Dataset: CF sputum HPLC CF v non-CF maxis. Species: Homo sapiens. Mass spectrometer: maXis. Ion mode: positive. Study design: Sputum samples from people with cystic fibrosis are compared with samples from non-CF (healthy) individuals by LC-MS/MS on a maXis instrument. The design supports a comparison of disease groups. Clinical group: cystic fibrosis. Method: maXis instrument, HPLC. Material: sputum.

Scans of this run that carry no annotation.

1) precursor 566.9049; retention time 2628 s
226.9519 (999), 158.9632 (301), 385.2351 (100), 159.9674 (70), 228.9590 (65), 227.9613 (61), 369.2007 (61), 563.3954 (61), 205.9681 (54), 287.2366 (54), 458.1270 (49), 203.0766 (47), 434.8889 (47), 564.4010 (47)

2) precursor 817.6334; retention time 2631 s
385.2349 (999), 386.2382 (323), 453.3288 (163), 387.2381 (108), 187.0376 (104), 457.3198 (91), 457.2886 (84), 430.8967 (80), 197.0810 (74), 454.3378 (72), 226.9503 (65), 564.3011 (61), 746.4979 (61), 164.0061 (57)

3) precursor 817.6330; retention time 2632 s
385.2342 (999), 386.2432 (340), 437.1864 (103), 187.0374 (98), 453.3429 (93), 369.2126 (56), 184.0711 (54), 226.9488 (54), 454.1822 (51), 815.7530 (51), 426.2505 (49), 747.5002 (49), 132.0912 (46), 207.0881 (46)

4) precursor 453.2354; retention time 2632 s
385.2354 (999), 386.2331 (381), 187.0381 (362), 287.1244 (321), 287.1552 (113), 451.3268 (79), 414.2643 (76), 165.1218 (69), 295.1479 (69), 355.2579 (66), 147.1123 (63), 189.0180 (63), 403.2493 (60), 451.2888 (60)

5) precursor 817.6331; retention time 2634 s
385.2346 (999), 386.2363 (151), 158.9621 (83), 455.3140 (77), 453.3298 (74), 455.2796 (64), 120.9199 (58), 815.5309 (52), 307.2021 (50), 479.3019 (50), 747.5058 (50), 813.4769 (50), 814.4922 (50), 387.2436 (48)

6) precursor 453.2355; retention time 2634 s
385.2356 (999), 187.0373 (227), 386.2439 (205), 287.1222 (168), 387.2364 (102), 189.0238 (88), 288.1219 (80), 403.2251 (77), 98.0990 (70), 313.2671 (70), 330.1358 (70), 385.3066 (55)

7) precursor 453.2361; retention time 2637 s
385.2332 (999), 386.2361 (409), 287.1234 (194), 187.0362 (134), 116.0723 (84), 387.2408 (84), 205.0414 (72), 273.0385 (72), 273.1633 (72), 284.2651 (69), 171.0054 (66), 282.2574 (62), 149.0232 (59), 451.2329 (44)

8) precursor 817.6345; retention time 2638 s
385.2350 (999), 386.2389 (420), 387.2424 (138), 301.2134 (101), 437.1833 (97), 226.9492 (71), 453.3362 (58), 455.3224 (58), 476.1943 (50), 761.5247 (46), 245.2339 (41), 379.4428 (41), 493.2954 (41)

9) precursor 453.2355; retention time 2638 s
385.2351 (999), 386.2396 (266), 187.0359 (174), 279.1550 (85), 278.9339 (82), 171.0093 (78), 84.0412 (75), 422.2979 (75), 95.0841 (68), 175.0220 (68), 315.1442 (68), 172.0052 (65), 205.0491 (65), 287.1218 (65)

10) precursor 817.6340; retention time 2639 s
385.2349 (999), 386.2378 (259), 387.2396 (108), 455.3185 (69), 403.2511 (62), 453.2175 (57), 647.4123 (55), 453.1393 (45), 369.1768 (44), 761.5821 (42), 184.0698 (40)

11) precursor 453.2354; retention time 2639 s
385.2338 (999), 386.2400 (285), 187.0413 (167), 287.1199 (100), 141.1500 (78), 301.2477 (75), 387.2406 (70), 288.1291 (59), 315.1660 (56), 316.1868 (56), 436.2154 (56), 121.9648 (53), 205.0498 (53)

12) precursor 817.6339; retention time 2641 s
385.2346 (999), 386.2377 (325), 453.3298 (67), 301.2075 (57), 387.2453 (57), 226.9485 (49), 455.3029 (44), 758.5308 (44)

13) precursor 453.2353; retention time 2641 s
385.2344 (999), 386.2381 (278), 287.1248 (157), 385.7662 (72), 385.1768 (69), 123.0453 (66), 387.2400 (66), 451.2384 (63), 122.0264 (60), 171.0029 (57), 181.0355 (57), 304.1501 (57), 403.2505 (57), 413.2607 (57)

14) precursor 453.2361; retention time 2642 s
385.2342 (999), 386.2397 (237), 287.1284 (179), 349.2023 (83), 187.0371 (59), 288.1337 (59), 171.0003 (53), 320.1988 (53), 386.1770 (53), 254.2798 (51), 382.2061 (51), 403.2433 (51), 450.3447 (51), 387.2393 (45)

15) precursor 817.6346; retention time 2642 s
385.2338 (999), 386.2384 (346), 455.3139 (104), 387.2349 (86), 437.1889 (67), 456.3073 (63), 758.5175 (58), 301.2555 (49), 761.5499 (49), 146.9877 (41), 329.2446 (41), 349.1949 (41)

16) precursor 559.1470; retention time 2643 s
301.2126 (999), 302.2155 (207), 303.2138 (53), 556.5551 (42)

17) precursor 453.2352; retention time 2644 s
385.2330 (999), 386.2354 (182), 288.1251 (84), 187.0369 (75), 329.1428 (66), 287.1215 (64), 189.0235 (58), 193.0768 (58), 254.2475 (58), 450.3170 (55), 451.2124 (52), 171.0039 (46), 387.2415 (40)

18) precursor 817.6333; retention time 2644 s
385.2341 (999), 386.2343 (419), 184.0736 (77), 387.2431 (66), 455.2906 (57), 457.2935 (52), 758.5235 (52), 302.0075 (45), 388.3005 (45), 385.3314 (43), 118.0923 (41)

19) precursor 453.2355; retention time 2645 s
385.2363 (999), 386.2398 (196), 187.0348 (114), 171.0064 (103), 287.1220 (89), 184.0705 (86), 387.2343 (86), 401.2161 (75), 450.2952 (71), 316.1881 (54)

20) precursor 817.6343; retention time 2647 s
385.2337 (999), 386.2361 (667), 455.3346 (168), 747.5247 (104), 453.3361 (100), 759.5192 (97), 761.5435 (97), 758.5276 (79), 197.0839 (70), 803.0601 (70), 387.2381 (67), 475.2843 (67), 579.4244 (67), 761.5970 (67)

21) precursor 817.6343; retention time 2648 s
385.2342 (999), 386.2408 (327), 387.2338 (93), 746.4987 (73), 453.3328 (70), 385.3014 (63), 182.1205 (58), 611.5674 (55), 185.1352 (53), 239.1452 (53), 340.1699 (53), 461.1227 (53), 616.5729 (50), 757.5002 (50)

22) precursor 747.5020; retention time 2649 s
385.2342 (999), 386.2374 (292), 184.0726 (130), 164.0089 (45), 387.2389 (44)

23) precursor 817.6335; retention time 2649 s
385.2345 (999), 386.2326 (403), 226.9480 (211), 184.0731 (174), 757.5015 (170), 387.2464 (165), 746.4919 (142), 490.3757 (119), 814.5498 (119), 183.0738 (115), 761.5508 (115), 187.0358 (105), 361.2812 (105), 448.2766 (105)

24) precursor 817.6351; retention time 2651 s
385.2335 (999), 386.2386 (337), 184.0679 (173), 437.1838 (152), 455.2155 (111), 420.3062 (95), 449.2711 (95), 287.0101 (90), 332.1068 (90), 305.1318 (82), 460.2943 (82), 200.9877 (78), 226.9483 (78), 311.1483 (78)

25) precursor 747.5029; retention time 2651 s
385.2345 (999), 386.2371 (280), 184.0729 (105), 387.2380 (45)

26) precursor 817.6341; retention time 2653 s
385.2371 (999), 386.2390 (451), 226.9510 (303), 453.3469 (213), 184.0720 (197), 387.2419 (186), 674.4247 (143), 455.3155 (138), 757.5355 (138), 159.9262 (122), 369.1968 (122), 458.2885 (122), 746.5078 (122), 294.9429 (117)

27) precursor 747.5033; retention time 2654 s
385.2351 (999), 386.2389 (213), 184.0741 (115), 387.2408 (42)

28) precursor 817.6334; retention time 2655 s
385.2326 (999), 386.2403 (518), 226.9512 (381), 437.1872 (300), 184.0717 (291), 747.5452 (272), 450.3723 (254), 804.5253 (245), 189.8008 (236), 443.2451 (227), 463.1979 (218), 545.3315 (218), 570.1916 (209), 575.2492 (209)

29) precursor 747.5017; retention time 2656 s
385.2354 (999), 386.2388 (278), 184.0731 (117)

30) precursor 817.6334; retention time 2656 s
385.2339 (999), 226.9536 (469), 386.2371 (295), 184.0657 (275), 453.1377 (228), 454.3346 (214), 327.2341 (208), 814.5641 (188), 599.1827 (174), 340.1519 (161), 362.8752 (161), 184.0846 (154), 476.2906 (154), 174.9355 (148)

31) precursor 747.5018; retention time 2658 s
385.2360 (999), 386.2381 (255), 184.0737 (160)

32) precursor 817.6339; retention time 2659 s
385.2319 (999), 386.2382 (277), 226.9491 (177), 362.9255 (136), 430.9144 (136), 395.2087 (129), 457.2910 (125), 464.2112 (122), 479.1641 (122), 241.1569 (103), 463.2060 (103), 788.5166 (100), 181.1050 (92), 157.1273 (88)

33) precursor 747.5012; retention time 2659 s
385.2348 (999), 386.2383 (216), 184.0731 (114), 387.2401 (50)

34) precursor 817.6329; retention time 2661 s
385.2348 (999), 386.2444 (511), 158.9647 (252), 455.3260 (244), 463.1992 (220), 457.2795 (212), 243.9409 (204), 71.8905 (173), 403.2509 (173), 111.1187 (165), 702.8673 (165), 747.6110 (165), 751.5355 (165), 304.3065 (157)

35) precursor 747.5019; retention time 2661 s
385.2351 (999), 386.2394 (269), 184.0742 (130), 387.2394 (49)

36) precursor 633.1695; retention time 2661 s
226.9507 (999), 327.2274 (600), 158.9664 (187), 328.2301 (143), 294.9370 (85), 631.1736 (74), 179.9913 (64), 160.9712 (61), 321.0886 (59), 97.0131 (56), 146.9814 (54), 430.9169 (54), 588.2058 (54), 624.5769 (54)

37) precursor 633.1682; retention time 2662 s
327.2274 (999), 226.9516 (729), 158.9640 (266), 328.2296 (103), 272.2577 (67), 123.9447 (55), 603.3851 (53), 209.0266 (51), 617.1563 (51), 271.1148 (46), 294.9411 (46), 345.1902 (46), 631.4406 (46), 227.9623 (44)

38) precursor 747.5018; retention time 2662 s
385.2351 (999), 386.2381 (287), 184.0735 (118), 387.2398 (48)

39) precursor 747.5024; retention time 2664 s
385.2350 (999), 386.2387 (230), 184.0732 (137)

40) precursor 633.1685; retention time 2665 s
327.2270 (999), 226.9532 (452), 158.9662 (240), 328.2314 (159), 335.2271 (65), 356.0847 (52), 631.1844 (47), 181.0759 (40), 325.9698 (40), 430.9012 (40), 463.2044 (40), 617.1216 (40)

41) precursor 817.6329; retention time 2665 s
385.2365 (999), 463.2032 (393), 386.2392 (362), 226.9521 (283), 455.3137 (267), 747.4860 (252), 395.2149 (244), 362.9202 (236), 758.5208 (228), 761.5391 (228), 505.3173 (197), 157.0878 (181), 327.2293 (181), 407.1569 (173)

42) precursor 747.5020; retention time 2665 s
385.2356 (999), 386.2380 (303), 184.0730 (130), 387.2418 (59)

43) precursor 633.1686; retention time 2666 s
327.2267 (999), 226.9515 (537), 328.2315 (212), 158.9637 (97), 184.0847 (61), 631.4759 (61), 253.1018 (59), 329.2518 (56), 177.1382 (54), 479.1067 (54), 260.9199 (52), 337.2361 (52), 364.2742 (52), 395.1796 (52)

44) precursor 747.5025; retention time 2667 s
385.2351 (999), 386.2388 (224), 184.0739 (118), 387.2415 (50)

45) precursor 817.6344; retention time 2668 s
385.2341 (999), 757.5193 (453), 164.0076 (381), 386.2330 (371), 226.9534 (309), 746.5064 (309), 348.7117 (268), 463.1995 (247), 638.0388 (247), 699.4479 (247), 388.2657 (237), 146.9772 (227), 184.0779 (227), 174.9486 (216)

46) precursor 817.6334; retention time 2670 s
385.2344 (999), 758.5328 (306), 327.2289 (281), 387.2417 (248), 454.2919 (248), 386.2367 (231), 746.5109 (206), 226.9517 (198), 453.3319 (198), 136.0179 (182), 268.9608 (182), 463.2049 (182), 404.2413 (173), 238.1195 (165)

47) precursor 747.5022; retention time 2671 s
385.2359 (999), 386.2370 (272), 184.0743 (102)

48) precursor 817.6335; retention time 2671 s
385.2353 (999), 386.2389 (638), 327.2216 (240), 146.9821 (222), 339.1662 (213), 638.5813 (213), 456.3114 (203), 814.4924 (194), 453.3168 (185), 463.1976 (185), 464.2020 (185), 692.5115 (185), 723.5308 (185), 158.9671 (176)

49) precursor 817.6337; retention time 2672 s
385.2436 (999), 226.9503 (626), 463.2041 (626), 146.9844 (480), 362.9279 (480), 746.4999 (413), 700.4445 (320), 457.3284 (293), 344.0569 (280), 316.1839 (266), 327.2263 (266), 418.8043 (266), 457.2661 (266), 761.1196 (266)

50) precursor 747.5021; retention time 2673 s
385.2346 (999), 386.2375 (255), 184.0733 (214), 387.2390 (53), 164.0081 (47)

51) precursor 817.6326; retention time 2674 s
226.9479 (999), 327.2315 (781), 385.2320 (589), 158.9603 (500), 430.9134 (474), 463.1991 (474), 757.5134 (435), 362.9217 (423), 453.3519 (372), 243.9345 (359), 111.1166 (320), 146.9807 (320), 184.0772 (307), 573.1389 (307)

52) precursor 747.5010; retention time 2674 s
385.2336 (999), 184.0733 (437), 386.2383 (211), 164.0076 (81), 387.2451 (63)

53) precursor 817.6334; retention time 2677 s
362.9212 (999), 226.9519 (962), 463.2027 (773), 430.9133 (698), 746.5215 (547), 599.1872 (434), 409.9737 (415), 449.3604 (415), 158.9612 (396), 294.9435 (396), 479.1104 (396), 775.5192 (377), 164.0153 (358), 340.1628 (358)

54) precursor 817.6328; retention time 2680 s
430.9084 (999), 226.9518 (832), 477.3199 (566), 547.3073 (500), 406.9688 (449), 362.9323 (416), 184.0746 (383), 192.0262 (383), 597.3791 (383), 395.2271 (366), 399.2927 (366), 223.0870 (349), 227.9534 (333), 633.5330 (333)

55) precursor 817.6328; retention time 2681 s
226.9502 (999), 158.9607 (275), 430.9079 (266), 747.5024 (241), 476.1866 (225), 227.9563 (200), 301.2071 (200), 438.1786 (200), 362.9259 (183), 463.2047 (183), 184.0715 (175), 217.0439 (166), 545.3088 (166), 762.4647 (166)

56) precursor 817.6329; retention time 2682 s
226.9503 (999), 430.9136 (410), 746.5139 (410), 748.4979 (320), 547.2903 (270), 548.2890 (270), 423.2841 (260), 146.9822 (250), 184.0719 (240), 232.0963 (230), 164.0113 (220), 366.1625 (220), 279.0209 (210), 478.9022 (210)

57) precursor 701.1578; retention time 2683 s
226.9519 (999), 184.0739 (965), 633.1490 (692), 211.0193 (496), 635.1498 (482), 634.1536 (443), 339.2917 (428), 362.9265 (371), 467.1037 (201), 541.1231 (161), 656.1342 (155), 468.1057 (148), 294.9379 (134), 655.1342 (128)

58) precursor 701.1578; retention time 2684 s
184.0741 (999), 226.9525 (920), 633.1495 (696), 634.1533 (527), 362.9294 (360), 211.0199 (316), 635.1539 (308), 655.1321 (261), 467.1024 (252), 339.2910 (221), 541.1239 (181), 656.1340 (162), 158.9634 (158), 185.0797 (154)

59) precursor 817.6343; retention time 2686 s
226.9536 (999), 184.0748 (660), 547.2961 (603), 746.5134 (547), 748.4838 (509), 345.2273 (490), 455.3823 (471), 385.2349 (452), 700.5453 (434), 90.9790 (396), 226.9010 (396), 239.0995 (396), 438.1914 (396), 479.0414 (377)

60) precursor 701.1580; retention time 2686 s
226.9521 (999), 184.0739 (903), 633.1513 (668), 634.1485 (408), 211.0190 (332), 362.9294 (257), 635.1458 (253), 339.2867 (249), 467.0998 (244), 468.1037 (231), 655.1289 (211), 541.1204 (138), 294.9395 (135), 636.1492 (135)
